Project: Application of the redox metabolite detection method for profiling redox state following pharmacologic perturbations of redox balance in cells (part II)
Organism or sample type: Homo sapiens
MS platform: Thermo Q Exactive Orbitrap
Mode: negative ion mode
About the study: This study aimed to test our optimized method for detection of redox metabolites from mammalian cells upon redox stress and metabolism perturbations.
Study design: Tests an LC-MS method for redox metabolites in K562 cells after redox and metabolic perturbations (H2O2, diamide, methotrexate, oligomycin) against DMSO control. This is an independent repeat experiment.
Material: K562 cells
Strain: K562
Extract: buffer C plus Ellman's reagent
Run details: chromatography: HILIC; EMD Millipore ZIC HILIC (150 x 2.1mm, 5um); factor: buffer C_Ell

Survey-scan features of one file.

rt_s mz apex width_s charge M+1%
378 289.102 6.7e4 18 - -
378 254.002 6.3e4 13 - -
379 253.032 2.4e5 16 - -
379 501.925 7.8e4 14 1 26
380 135.971 4.1e5 143 - -
380 409.110 2.1e5 8 - -
380 364.038 1.3e5 8 - -
380 334.096 9.3e4 13 - -
380 301.042 8.8e4 6 - -
380 342.045 8.4e4 12 - -
380 221.155 6.2e4 10 - -
380 343.095 6.0e4 7 - -
382 430.085 2.8e5 5 1 17
382 368.108 6.0e4 9 - -
383 319.079 9.9e5 6 1 18
383 99.009 9.2e5 11 - -
383 229.959 6.5e5 8 - -
383 121.051 4.9e5 17 - -
383 537.998 3.1e5 8 1 20
383 579.001 2.4e5 5 - -
383 295.025 1.7e5 8 - -
383 242.079 1.1e5 5 - -
383 283.086 1.0e5 5 - -
383 379.015 9.7e4 9 - -
383 364.948 9.0e4 7 - -
383 322.115 7.4e4 10 - -
383 339.075 7.1e4 9 - -
383 364.806 7.1e4 6 - -
383 503.196 6.8e4 9 - -
383 342.147 6.7e4 6 - -
383 308.991 6.5e4 9 - -
383 689.026 6.3e4 6 - -
384 227.961 5.0e5 9 - -
384 421.227 4.6e5 11 - -
384 557.020 3.4e5 9 1 18
384 584.978 2.2e5 9 - -
384 408.091 1.9e5 8 - -
384 328.049 1.3e5 6 - -
384 531.980 1.2e5 6 - -
384 323.062 5.6e4 36 - -
385 117.019 9.2e5 13 - -
385 782.951 7.0e5 11 - -
385 378.988 6.8e5 6 1 7
385 452.097 6.1e5 9 1 15
385 555.004 6.1e5 7 1 28
385 774.959 6.0e5 11 1 39
385 291.008 4.0e5 6 - -
385 442.969 3.8e5 5 1 23
385 176.057 3.6e5 9 - -
385 368.983 3.6e5 6 - -
385 339.124 2.9e5 9 1 28
385 790.942 2.8e5 9 - -
385 342.984 2.5e5 7 - -
385 91.249 2.2e5 9 - -
385 170.997 2.2e5 11 - -
385 424.069 2.1e5 6 - -
385 326.188 2.1e5 6 - -
385 425.004 1.8e5 7 - -
385 183.993 1.7e5 11 - -
385 349.127 1.7e5 6 - -
385 312.173 1.6e5 7 - -
385 265.148 1.4e5 6 - -
385 598.062 1.4e5 6 - -
385 576.080 1.4e5 9 1 60
385 255.989 1.3e5 6 - -
385 406.994 1.3e5 9 - -
385 295.034 1.3e5 8 - -
385 331.991 1.2e5 4 - -
385 417.007 1.1e5 6 - -
385 564.008 1.1e5 4 - -
385 613.257 1.1e5 6 - -
385 382.966 1.0e5 8 - -
385 422.005 1.0e5 9 - -
386 595.976 4.2e5 6 1 12
386 292.011 3.6e5 8 - -
386 408.106 2.6e5 10 - -
386 381.032 2.5e5 13 - -
387 389.012 9.0e5 7 1 8
387 239.060 8.4e5 7 1 7
387 152.989 8.3e5 13 - -
387 155.010 6.9e5 6 - -
387 181.992 5.3e5 9 - -
387 123.015 4.5e5 9 - -
387 131.010 4.3e5 6 - -
387 187.073 4.1e5 9 - -
387 101.061 3.1e5 147 - -
387 323.037 2.8e5 6 - -
387 253.050 2.3e5 5 - -
387 240.013 2.3e5 6 - -
387 142.015 2.1e5 6 - -
387 565.005 2.1e5 9 - -
387 364.954 1.9e5 6 - -
387 351.960 1.7e5 9 - -
387 248.021 1.6e5 6 - -
387 350.976 1.6e5 21 - -
387 325.041 1.6e5 9 - -
387 390.037 1.4e5 13 - -
387 347.038 1.4e5 5 - -
387 244.008 1.2e5 7 - -
387 157.087 1.2e5 93 - -
